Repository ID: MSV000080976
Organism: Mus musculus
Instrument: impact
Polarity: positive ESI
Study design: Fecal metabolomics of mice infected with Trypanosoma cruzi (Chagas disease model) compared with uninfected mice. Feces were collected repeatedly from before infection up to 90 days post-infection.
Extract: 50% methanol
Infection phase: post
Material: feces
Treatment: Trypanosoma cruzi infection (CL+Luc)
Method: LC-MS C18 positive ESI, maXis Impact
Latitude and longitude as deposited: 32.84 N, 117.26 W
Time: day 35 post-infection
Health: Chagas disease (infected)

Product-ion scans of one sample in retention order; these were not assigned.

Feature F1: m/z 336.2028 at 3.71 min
70.0711 (I=447)
84.0875 (I=786)
86.1016 (I=5610)
103.0595 (I=475)
107.0529 (I=504)
110.0755 (I=1555)
120.0566 (I=459)
120.0851 (I=10000)
121.0860 (I=1064)
124.0806 (I=870)
126.0969 (I=439)
130.0695 (I=894)
130.0910 (I=737)
132.0848 (I=564)
132.1074 (I=447)
136.0800 (I=745)
143.1221 (I=7153)
144.1254 (I=580)
147.1180 (I=604)
148.0799 (I=786)
152.0750 (I=629)
157.1039 (I=451)
158.0990 (I=903)
164.0769 (I=520)
166.0888 (I=1313)
214.1225 (I=447)
223.1554 (I=609)
244.1696 (I=560)

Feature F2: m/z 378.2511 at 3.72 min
70.0722 (I=466)
72.0868 (I=2261)
84.0858 (I=394)
86.1019 (I=10000)
87.1060 (I=486)
104.0578 (I=1058)
110.0756 (I=836)
120.0857 (I=5620)
121.0889 (I=388)
124.1177 (I=505)
132.1050 (I=335)
136.0787 (I=394)
147.1178 (I=319)
166.0909 (I=1703)
169.1371 (I=486)
172.1201 (I=3562)
175.1230 (I=309)
176.1112 (I=778)
185.1689 (I=7329)
186.1711 (I=661)
187.1490 (I=1175)
213.1626 (I=782)
217.1405 (I=2651)
221.1326 (I=443)
233.1569 (I=360)
265.1583 (I=723)
279.1728 (I=353)
376.1655 (I=310)

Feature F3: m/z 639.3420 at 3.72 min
116.0750 (I=3269)
120.0852 (I=2737)
187.1485 (I=1497)
200.0970 (I=1301)
215.1428 (I=2207)
218.1054 (I=2090)
236.1161 (I=10000)
237.1196 (I=1152)
251.1417 (I=1218)
263.1422 (I=9453)
264.1453 (I=2106)
265.1577 (I=2343)
269.1528 (I=1500)
279.1373 (I=1771)
293.1532 (I=2090)
295.1683 (I=3379)
297.1486 (I=1443)
313.1789 (I=5132)
323.1617 (I=3264)
326.2101 (I=1342)
331.1897 (I=3884)
341.1750 (I=3245)
349.2000 (I=5273)
359.1850 (I=2030)
377.1952 (I=3125)
470.2316 (I=1783)
488.2410 (I=1214)
524.2600 (I=1663)

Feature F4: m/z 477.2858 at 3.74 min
86.1020 (I=1010)
101.0757 (I=368)
116.0756 (I=3101)
117.0795 (I=220)
120.0857 (I=4883)
121.0896 (I=421)
126.0276 (I=286)
142.1272 (I=480)
143.1234 (I=272)
147.1207 (I=389)
175.1176 (I=396)
187.1483 (I=10000)
188.1516 (I=1023)
193.1261 (I=207)
215.1432 (I=2759)
216.1463 (I=399)
221.1321 (I=219)
263.1432 (I=3105)
264.1469 (I=665)
354.2307 (I=545)

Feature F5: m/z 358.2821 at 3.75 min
70.0733 (I=467)
84.0506 (I=361)
84.0867 (I=392)
86.1021 (I=10000)
87.1054 (I=357)
91.0599 (I=426)
93.0768 (I=364)
107.0525 (I=364)
109.0698 (I=364)
110.0758 (I=1127)
120.0848 (I=1243)
123.0835 (I=381)
124.0803 (I=501)
129.1085 (I=704)
130.0737 (I=416)
132.0886 (I=378)
135.0866 (I=484)
159.0958 (I=859)
199.1841 (I=3687)
200.1872 (I=460)
201.1240 (I=385)
221.1313 (I=732)
227.1782 (I=491)
239.0714 (I=416)
245.1914 (I=842)
271.1080 (I=550)
289.1648 (I=2178)
313.1044 (I=385)

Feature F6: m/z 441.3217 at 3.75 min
70.0714 (I=1198)
72.0860 (I=470)
86.1016 (I=1874)
98.0650 (I=644)
110.0761 (I=641)
120.0855 (I=1948)
129.1067 (I=429)
136.0815 (I=554)
147.0482 (I=490)
157.1129 (I=949)
166.0907 (I=519)
169.1388 (I=462)
173.1348 (I=404)
183.1524 (I=603)
185.1684 (I=1721)
187.1495 (I=540)
197.1330 (I=405)
206.1219 (I=834)
213.1636 (I=437)
215.1448 (I=396)
225.0954 (I=1556)
229.1584 (I=10000)
230.1631 (I=1412)
249.1275 (I=476)
251.1422 (I=798)
253.0896 (I=537)
267.1064 (I=516)
285.1149 (I=682)

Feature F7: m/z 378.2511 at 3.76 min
70.0714 (I=2810)
86.1026 (I=3674)
104.0582 (I=600)
105.0768 (I=592)
110.0757 (I=1182)
120.0860 (I=10000)
121.0890 (I=980)
129.1071 (I=522)
132.1049 (I=811)
147.1224 (I=533)
149.0654 (I=943)
159.0973 (I=535)
166.0908 (I=771)
169.1378 (I=709)
172.1200 (I=1016)
176.1115 (I=808)
180.1068 (I=657)
183.1548 (I=792)
185.1687 (I=774)
187.1479 (I=945)
193.1266 (I=1226)
217.1391 (I=1902)
221.1322 (I=605)
229.1581 (I=572)
233.1690 (I=1104)
263.1425 (I=7314)
264.1453 (I=1725)
265.1547 (I=728)

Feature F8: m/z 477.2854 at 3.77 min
86.1023 (I=969)
101.0761 (I=373)
116.0754 (I=3262)
120.0856 (I=4370)
121.0888 (I=374)
136.0803 (I=242)
142.1274 (I=493)
143.1231 (I=305)
187.1483 (I=10000)
188.1516 (I=1057)
215.1429 (I=2517)
216.1462 (I=303)
263.1424 (I=2666)
264.1464 (I=501)
407.2268 (I=207)

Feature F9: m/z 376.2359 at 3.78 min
70.0707 (I=1489)
72.0863 (I=531)
86.1019 (I=1621)
103.0603 (I=240)
104.0574 (I=656)
110.0757 (I=362)
120.0857 (I=10000)
121.0888 (I=647)
123.0493 (I=289)
132.1059 (I=295)
137.0277 (I=431)
149.0638 (I=569)
159.0960 (I=225)
166.0905 (I=459)
169.1376 (I=475)
172.1199 (I=2078)
173.1227 (I=236)
183.1535 (I=340)
217.1402 (I=2162)
218.1455 (I=272)
219.1533 (I=1359)
229.1583 (I=365)
245.1367 (I=223)
245.1902 (I=250)
263.1423 (I=4937)
264.1447 (I=495)
279.1744 (I=812)
303.1456 (I=523)

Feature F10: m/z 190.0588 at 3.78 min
89.0452 (I=853)
116.0545 (I=7549)
117.0578 (I=750)
118.0681 (I=319)
144.0487 (I=10000)
145.0530 (I=659)
154.0454 (I=264)
162.0596 (I=9810)
163.0610 (I=847)

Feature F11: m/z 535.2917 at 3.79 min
86.0655 (I=522)
86.1020 (I=2299)
110.0765 (I=418)
112.0806 (I=391)
116.0754 (I=3557)
120.0857 (I=3984)
130.0897 (I=519)
132.0704 (I=5498)
133.0736 (I=435)
136.0803 (I=1501)
159.0856 (I=558)
180.1048 (I=638)
215.1437 (I=518)
225.1632 (I=1932)
227.1424 (I=539)
233.1671 (I=387)
243.1727 (I=482)
245.1531 (I=10000)
246.1566 (I=1346)
253.1593 (I=1200)
263.1427 (I=5547)
264.1449 (I=920)
273.1483 (I=3657)
274.1511 (I=535)
279.1379 (I=486)
357.1378 (I=446)
420.2143 (I=401)
533.2608 (I=1003)

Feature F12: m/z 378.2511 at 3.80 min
70.0713 (I=487)
72.0868 (I=1310)
86.1018 (I=3323)
87.1047 (I=229)
103.0600 (I=288)
104.0589 (I=526)
107.0908 (I=223)
110.0758 (I=278)
120.0856 (I=10000)
121.0882 (I=781)
132.0822 (I=220)
132.1081 (I=241)
166.0909 (I=723)
169.1390 (I=252)
172.1197 (I=1102)
173.1193 (I=223)
180.1060 (I=415)
185.1695 (I=2334)
191.0748 (I=248)
213.1624 (I=371)
217.1393 (I=983)
219.1525 (I=762)
229.1577 (I=245)
239.0736 (I=251)
263.1440 (I=873)
271.0998 (I=360)
279.1743 (I=1022)
313.1114 (I=409)

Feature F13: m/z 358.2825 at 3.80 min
86.1017 (I=10000)
87.1048 (I=451)
103.0600 (I=248)
105.0751 (I=463)
110.0762 (I=269)
120.0861 (I=494)
123.0471 (I=583)
130.0909 (I=524)
131.0528 (I=288)
132.1064 (I=714)
133.1037 (I=270)
136.0793 (I=315)
147.1234 (I=300)
151.1162 (I=282)
191.0743 (I=451)
196.0993 (I=472)
197.1024 (I=335)
199.0845 (I=254)
199.1847 (I=4153)
200.1883 (I=306)
204.0658 (I=288)
219.0685 (I=511)
227.1789 (I=620)
242.0732 (I=303)
245.1895 (I=1807)
271.0980 (I=327)
289.1635 (I=238)
313.1074 (I=657)

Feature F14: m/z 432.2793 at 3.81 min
72.0865 (I=980)
84.0870 (I=1106)
86.1024 (I=5884)
87.1055 (I=987)
110.0752 (I=1067)
120.0868 (I=1959)
129.1071 (I=1687)
130.0702 (I=909)
130.0900 (I=2019)
136.0798 (I=10000)
137.0839 (I=1350)
143.1223 (I=1603)
147.1169 (I=2883)
159.0960 (I=2554)
170.0646 (I=938)
171.1189 (I=1042)
187.1123 (I=3391)
215.1064 (I=2949)
249.1648 (I=1519)
251.1044 (I=1995)
255.1149 (I=1301)
260.2012 (I=2261)
263.1420 (I=2435)
273.1259 (I=7681)
274.1306 (I=934)
279.1007 (I=5566)
328.1922 (I=1004)
378.1674 (I=1946)

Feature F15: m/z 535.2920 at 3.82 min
70.0716 (I=718)
86.0660 (I=738)
86.1021 (I=2230)
110.0760 (I=649)
116.0754 (I=4509)
120.0856 (I=5264)
130.0903 (I=1028)
132.0700 (I=6934)
136.0800 (I=1682)
159.0954 (I=910)
166.0898 (I=953)
171.1166 (I=588)
173.1318 (I=624)
180.1068 (I=885)
187.1478 (I=3232)
215.1417 (I=1978)
223.1115 (I=931)
225.1631 (I=2097)
227.1428 (I=544)
243.1725 (I=927)
245.1524 (I=10000)
246.1553 (I=1713)
253.1585 (I=1383)
263.1416 (I=6431)
264.1447 (I=1104)
271.1693 (I=629)
273.1472 (I=4045)
274.1520 (I=500)

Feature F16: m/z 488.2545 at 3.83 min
84.0861 (I=325)
86.1020 (I=1344)
102.0604 (I=336)
108.0494 (I=903)
110.0739 (I=337)
120.0492 (I=327)
120.0853 (I=1000)
122.0650 (I=1431)
126.0596 (I=803)
129.1074 (I=279)
130.0686 (I=287)
138.0593 (I=2410)
145.0657 (I=456)
148.0441 (I=429)
159.0967 (I=611)
166.0542 (I=10000)
166.0902 (I=571)
167.0574 (I=969)
170.1214 (I=688)
197.1326 (I=361)
199.1849 (I=538)
201.1282 (I=336)
243.1383 (I=718)
251.1453 (I=345)
273.1388 (I=322)
295.1683 (I=1126)
296.1755 (I=292)
341.1745 (I=467)

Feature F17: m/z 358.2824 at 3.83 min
81.0764 (I=309)
86.1020 (I=10000)
87.1064 (I=418)
93.0736 (I=411)
96.0499 (I=568)
103.0590 (I=320)
105.0753 (I=668)
109.1057 (I=358)
110.0779 (I=324)
120.0860 (I=843)
130.0703 (I=1006)
130.0900 (I=530)
131.0539 (I=315)
132.1071 (I=559)
137.0638 (I=429)
147.0839 (I=317)
147.1218 (I=698)
159.0713 (I=317)
164.0717 (I=320)
170.0650 (I=329)
176.0745 (I=315)
199.1842 (I=3679)
200.1858 (I=613)
204.0683 (I=785)
216.1327 (I=595)
221.0723 (I=342)
227.1783 (I=595)
245.1876 (I=1053)

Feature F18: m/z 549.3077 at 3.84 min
86.1023 (I=749)
100.0806 (I=1252)
116.0753 (I=2839)
120.0858 (I=2358)
121.0890 (I=268)
144.1075 (I=298)
146.0858 (I=10000)
147.0890 (I=598)
156.0722 (I=251)
159.0961 (I=958)
180.1058 (I=243)
213.1635 (I=469)
215.1441 (I=217)
233.1694 (I=200)
239.1790 (I=1066)
241.1592 (I=513)
259.1685 (I=7559)
260.1717 (I=1206)
263.1425 (I=4829)
264.1458 (I=793)
267.1737 (I=464)
269.1530 (I=204)
287.1637 (I=3894)
288.1672 (I=629)
301.1564 (I=383)
434.2315 (I=649)

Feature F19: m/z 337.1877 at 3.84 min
96.0863 (I=278)
124.0803 (I=1183)
136.0808 (I=3286)
137.0837 (I=266)
164.0748 (I=10000)
165.0781 (I=703)
182.0851 (I=2129)

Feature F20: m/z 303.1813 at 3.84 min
70.0721 (I=346)
81.0763 (I=450)
84.0845 (I=497)
105.0739 (I=632)
110.0772 (I=441)
120.0851 (I=1243)
121.0947 (I=997)
124.0808 (I=3413)
131.0918 (I=538)
133.0692 (I=1523)
135.1201 (I=343)
136.0792 (I=343)
138.0969 (I=1041)
145.1058 (I=346)
147.0867 (I=975)
155.0891 (I=362)
157.1064 (I=343)
162.0600 (I=346)
172.0904 (I=576)
174.0946 (I=399)
180.1063 (I=10000)
181.1085 (I=714)
200.0821 (I=356)
215.0814 (I=352)
243.0964 (I=453)
243.1195 (I=425)
257.1314 (I=708)
286.0547 (I=356)

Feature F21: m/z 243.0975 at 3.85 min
103.0596 (I=634)
118.0698 (I=469)
130.0698 (I=1158)
145.0804 (I=1917)
157.0683 (I=422)
170.0753 (I=2568)
171.0773 (I=278)
172.0913 (I=10000)
173.0943 (I=732)
182.0753 (I=201)
190.1023 (I=477)
197.0855 (I=309)
198.0703 (I=8169)
199.0739 (I=609)
200.0859 (I=1229)
216.0808 (I=6714)
217.0840 (I=676)
225.0803 (I=202)

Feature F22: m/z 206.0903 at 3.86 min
118.0697 (I=380)
128.0541 (I=3083)
129.0539 (I=210)
132.0490 (I=1163)
146.0645 (I=10000)
147.0679 (I=560)

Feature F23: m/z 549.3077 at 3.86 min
86.1016 (I=654)
100.0811 (I=1230)
116.0756 (I=2637)
117.0787 (I=251)
120.0856 (I=2365)
146.0857 (I=10000)
147.0893 (I=784)
159.0964 (I=206)
213.1625 (I=323)
239.1796 (I=693)
241.1586 (I=445)
259.1691 (I=7397)
260.1711 (I=1110)
261.1674 (I=221)
263.1424 (I=4180)
264.1461 (I=837)
267.1746 (I=256)
269.1523 (I=202)
287.1633 (I=3213)
288.1666 (I=559)
434.2295 (I=496)

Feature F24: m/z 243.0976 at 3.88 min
103.0599 (I=689)
110.0776 (I=252)
116.0546 (I=237)
118.0693 (I=551)
130.0699 (I=1030)
145.0804 (I=1984)
146.0824 (I=267)
157.0698 (I=403)
170.0755 (I=2712)
171.0771 (I=310)
172.0913 (I=10000)
173.0938 (I=804)
190.1016 (I=501)
197.0871 (I=366)
198.0698 (I=7886)
199.0739 (I=847)
200.0858 (I=1007)
216.0804 (I=6182)
217.0833 (I=558)

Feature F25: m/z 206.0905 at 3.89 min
91.0564 (I=230)
107.0547 (I=731)
118.0683 (I=446)
128.0549 (I=3103)
129.0564 (I=486)
132.0491 (I=1782)
146.0646 (I=10000)
147.0683 (I=556)
162.0567 (I=230)
193.0250 (I=209)

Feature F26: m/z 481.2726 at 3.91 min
85.0343 (I=4408)
86.1022 (I=4257)
110.0756 (I=2805)
120.0853 (I=5434)
126.0266 (I=4487)
144.1062 (I=2397)
149.1368 (I=2178)
156.0807 (I=2734)
167.1472 (I=2989)
173.1330 (I=5564)
180.1060 (I=8417)
187.1476 (I=1912)
201.1264 (I=2318)
213.1534 (I=1636)
231.1630 (I=5695)
246.1134 (I=1505)
269.1791 (I=2915)
274.1102 (I=1567)
276.1270 (I=1922)
302.1433 (I=2244)
303.1727 (I=1411)
315.1852 (I=1483)
320.1544 (I=1525)
355.2615 (I=2397)
356.0848 (I=1602)
356.2465 (I=10000)
357.2492 (I=2505)
436.2844 (I=1407)

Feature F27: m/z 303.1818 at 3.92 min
84.0861 (I=350)
93.0749 (I=374)
105.0757 (I=490)
107.0540 (I=687)
107.0924 (I=486)
119.0885 (I=683)
120.0839 (I=1123)
121.0934 (I=769)
124.0792 (I=2340)
126.0948 (I=522)
130.0675 (I=461)
131.0896 (I=707)
135.0880 (I=350)
136.0424 (I=374)
138.0961 (I=1917)
144.1433 (I=1279)
145.1479 (I=428)
146.1002 (I=922)
147.1196 (I=411)
159.0963 (I=481)
159.1223 (I=498)
162.0949 (I=568)
180.1058 (I=10000)
181.1106 (I=844)
241.0980 (I=358)
244.0986 (I=366)
255.1150 (I=584)
258.1497 (I=502)

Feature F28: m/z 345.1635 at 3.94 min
70.0730 (I=372)
86.1023 (I=672)
105.0752 (I=378)
120.0833 (I=632)
121.1057 (I=322)
123.0855 (I=331)
131.0896 (I=385)
133.1062 (I=841)
136.0795 (I=413)
147.1210 (I=363)
155.0658 (I=375)
159.0933 (I=663)
159.1210 (I=475)
166.0891 (I=710)
171.1214 (I=316)
183.0524 (I=322)
194.0836 (I=413)
215.1278 (I=391)
251.0840 (I=353)
273.1340 (I=10000)
274.1374 (I=1654)
283.1013 (I=432)
285.1630 (I=319)
287.1490 (I=1116)
291.0800 (I=369)
299.1093 (I=1135)
309.0881 (I=800)
327.1045 (I=560)

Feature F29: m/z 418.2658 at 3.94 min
86.1018 (I=4219)
87.1052 (I=1344)
100.0806 (I=5513)
107.0554 (I=2339)
120.0851 (I=2469)
127.0906 (I=4910)
130.0698 (I=1510)
132.0862 (I=2469)
132.1068 (I=2578)
136.0790 (I=1888)
137.0650 (I=5063)
143.1210 (I=2098)
144.0853 (I=1569)
159.0965 (I=10000)
170.0649 (I=1655)
180.1061 (I=2898)
187.0927 (I=1758)
213.1610 (I=1699)
215.1441 (I=2244)
220.1384 (I=4568)
221.1419 (I=1344)
237.1627 (I=2788)
250.1450 (I=3494)
251.1512 (I=1852)
258.1615 (I=2034)
259.1682 (I=7778)
267.1727 (I=2766)
301.1557 (I=2971)

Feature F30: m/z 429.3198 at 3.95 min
84.0858 (I=638)
86.1027 (I=4839)
110.0767 (I=1708)
112.0813 (I=782)
116.0737 (I=543)
120.0847 (I=1681)
130.0707 (I=521)
132.1065 (I=677)
136.0804 (I=1060)
145.0334 (I=869)
156.0825 (I=543)
157.1380 (I=10000)
158.1407 (I=921)
173.1326 (I=569)
177.0594 (I=2377)
180.1043 (I=804)
185.1331 (I=4509)
186.1346 (I=630)
199.1844 (I=1790)
227.1820 (I=726)
236.1293 (I=608)
245.1891 (I=1920)
269.1336 (I=526)
309.0880 (I=708)
409.2227 (I=656)
414.1319 (I=543)
427.2334 (I=2163)
427.2935 (I=587)
